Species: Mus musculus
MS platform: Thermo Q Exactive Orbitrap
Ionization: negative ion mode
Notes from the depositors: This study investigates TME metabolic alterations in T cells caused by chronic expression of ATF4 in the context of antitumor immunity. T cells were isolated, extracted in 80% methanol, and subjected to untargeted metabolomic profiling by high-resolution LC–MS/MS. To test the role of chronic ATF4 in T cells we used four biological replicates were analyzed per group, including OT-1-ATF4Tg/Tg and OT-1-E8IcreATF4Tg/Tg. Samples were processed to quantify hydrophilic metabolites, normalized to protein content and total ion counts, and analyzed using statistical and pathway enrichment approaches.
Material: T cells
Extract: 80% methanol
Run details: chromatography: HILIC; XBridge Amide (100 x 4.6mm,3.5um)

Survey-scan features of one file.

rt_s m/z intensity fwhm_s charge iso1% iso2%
1308 103.0400 4.8e5 57 - - -
1312 89.0246 3.1e7 23 1 0 -
1315 96.9696 1.1e6 18 - - -
1317 60.0170 1.3e6 32 - - -
1319 115.0400 6.7e5 16 - - -
1322 96.9696 1.0e6 12 - - -
1324 116.0717 3.2e6 20 - - -
1331 89.0246 2.7e7 13 - - -
1331 115.0400 5.7e5 121 - - -
1333 121.0294 1.7e6 13 - - -
1335 122.0247 8.3e5 9 - - -
1338 119.0349 1.2e7 80 - - -
1342 90.0279 7.6e5 11 - - -
1347 60.0171 1.2e6 7 - - -
1349 89.0246 2.2e7 14 1 0 -
1349 116.0717 2.9e6 25 - - -
1349 141.0169 2.2e6 14 - - -
1349 121.0294 1.7e6 25 - - -
1349 96.9696 8.9e5 11 - - -
1358 122.0247 7.9e5 14 - - -
1364 89.0246 2.2e7 22 1 0 -
1364 141.0169 2.4e6 20 - - -
1365 60.0170 1.4e6 33 1 1 -
1369 116.0717 2.8e6 9 - - -
1369 121.0294 1.6e6 9 - - -
1369 122.0247 7.0e5 9 - - -
1376 155.0017 1.7e6 158 - - -
1380 116.0717 2.7e6 7 - - -
1380 121.0294 1.6e6 9 - - -
1380 122.0247 7.1e5 22 - - -
1380 90.0278 6.7e5 47 - - -
1385 60.0170 1.2e6 23 - - -
1400 116.0717 2.6e6 42 - - -
1401 89.0246 1.8e7 20 - - -
1401 128.0353 1.6e6 95 - - -
1401 96.9696 9.7e5 25 - - -
1407 121.0294 1.6e6 56 - - -
1412 141.0169 2.4e6 93 - - -
1416 89.0247 1.6e7 24 1 3 -
1416 122.0247 5.9e5 13 - - -
1425 96.9696 9.7e5 24 - - -
1431 89.0246 1.6e7 15 1 0 -
1445 96.9696 9.2e5 7 - - -
1454 121.0294 1.3e6 7 - - -
1454 96.9696 9.8e5 9 - - -
1474 116.0717 2.1e6 20 - - -
1474 96.9696 1.1e6 20 - - -
1474 122.0247 5.2e5 22 - - -
1478 89.0246 1.2e7 9 1 3 -
1480 119.0349 2.0e7 142 - - -
1482 130.0873 6.0e6 75 1 6 -
1482 121.0294 1.8e6 27 - - -
1485 60.0171 1.7e6 7 - - -
1496 121.0294 2.3e6 14 - - -
